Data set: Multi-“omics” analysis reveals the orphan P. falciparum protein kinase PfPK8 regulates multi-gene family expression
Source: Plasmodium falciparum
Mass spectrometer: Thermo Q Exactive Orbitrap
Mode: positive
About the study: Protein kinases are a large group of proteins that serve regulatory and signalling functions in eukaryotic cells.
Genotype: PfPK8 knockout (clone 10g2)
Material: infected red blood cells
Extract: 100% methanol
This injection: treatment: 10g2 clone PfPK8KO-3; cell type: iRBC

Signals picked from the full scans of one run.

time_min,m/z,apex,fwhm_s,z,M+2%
8.30,194.117,1.8e5,7,-,-
8.32,866.582,2.7e5,66,1,62
8.33,200.201,2.5e5,13,-,-
8.33,575.246,2.4e5,27,1,-
8.33,796.581,2.1e5,10,-,-
8.33,441.253,1.9e5,27,-,-
8.33,777.550,1.8e5,10,-,-
8.33,705.525,1.8e5,36,-,-
8.33,87.735,1.5e5,7,-,-
8.33,226.180,1.3e5,36,-,-
8.33,138.091,1.3e5,52,-,-
8.35,166.050,4.3e5,51,-,-
8.35,340.303,3.8e5,5,1,-
8.35,171.101,2.8e5,59,-,-
8.35,318.166,2.2e5,15,-,-
8.35,642.600,2.2e5,23,-,-
8.35,304.175,1.8e5,10,-,-
8.35,114.055,1.8e5,13,-,-
8.35,290.159,1.5e5,6,-,-
8.35,122.081,1.4e5,12,-,-
8.35,675.547,1.3e5,7,-,-
8.37,100.076,6.4e5,6,-,-
8.37,262.165,1.6e5,11,-,-
8.37,90.744,1.6e5,8,-,-
8.37,114.091,1.6e5,6,-,-
8.38,812.544,7.4e5,74,1,-
8.38,384.187,6.5e5,71,-,-
8.38,721.551,3.9e5,49,-,-
8.38,412.304,3.2e5,10,-,-
8.38,232.154,2.9e5,49,-,-
8.38,896.768,1.9e5,8,-,-
8.38,187.144,1.7e5,33,-,-
8.40,840.570,1.8e5,23,-,-
8.40,348.774,1.3e5,13,-,-
8.41,246.145,3.1e5,20,-,-
8.41,453.318,2.4e5,22,-,-
8.41,601.322,1.4e5,8,-,-
8.43,873.774,1.8e5,14,-,-
8.43,269.194,1.3e5,35,-,-
8.44,343.306,1.9e5,18,-,-
8.44,87.735,1.6e5,14,-,-
8.46,769.556,5.3e5,73,-,-
8.46,300.204,4.2e5,14,-,-
8.46,192.138,2.5e5,25,-,-
8.46,453.411,2.3e5,11,-,-
8.46,753.562,2.2e5,36,-,-
8.46,414.292,1.5e5,22,-,-
8.46,650.643,1.5e5,22,-,-
8.48,792.564,7.8e5,83,-,-
8.48,251.164,2.6e5,17,-,-
8.48,362.217,1.9e5,16,-,-
8.48,132.965,1.5e5,12,-,-
8.48,163.075,1.4e5,5,-,-
8.49,740.521,4.4e5,59,-,-
8.49,284.222,2.0e5,21,-,-
8.49,351.251,1.9e5,7,-,-
8.51,148.043,1.7e5,8,-,-
8.51,339.753,1.3e5,10,-,-
8.52,100.076,7.8e5,12,-,-
8.52,314.280,6.6e5,61,-,-
8.52,220.118,4.0e5,32,-,-
8.52,235.172,2.2e5,14,-,-
8.52,600.405,1.7e5,21,-,-
8.52,247.111,1.5e5,11,-,-
8.52,87.951,1.3e5,22,-,-
8.54,128.071,1.5e6,93,-,-
8.54,145.097,1.4e6,69,-,-
8.54,171.113,8.2e5,74,-,-
8.54,146.081,6.1e5,72,-,-
8.54,223.096,3.9e5,73,-,-
8.54,219.097,3.3e5,21,-,-
8.54,838.557,3.2e5,57,-,-
8.54,829.714,2.2e5,15,-,-
8.54,318.191,2.1e5,12,-,-
8.54,133.086,2.1e5,6,-,-
8.54,188.128,2.1e5,15,-,-
8.54,274.165,2.0e5,11,-,-
8.54,224.128,1.9e5,13,-,-
8.54,764.535,1.7e5,43,-,-
8.54,780.590,1.6e5,13,-,-
8.54,216.179,1.6e5,10,-,-
8.54,90.744,1.4e5,4,-,-
8.54,161.081,1.3e5,10,-,-
8.54,878.811,1.3e5,7,-,-
8.54,426.234,1.3e5,20,-,-
8.54,103.955,1.3e5,24,-,-
8.54,129.102,1.3e5,7,-,-
8.54,162.076,1.3e5,30,-,-
8.56,730.535,1.7e5,5,-,-
8.56,887.562,1.5e5,15,-,-
8.56,904.591,1.2e5,19,-,-
8.56,846.752,1.2e5,11,-,-
8.57,104.107,1.9e5,6,-,-
8.59,883.610,1.2e6,77,-,-
8.59,104.070,4.5e5,75,-,-
8.59,457.232,3.1e5,24,-,-
8.59,90.633,2.7e5,6,-,-
8.59,172.169,2.3e5,17,-,-
8.59,340.805,2.3e5,27,-,-
8.59,90.409,2.1e5,11,-,-
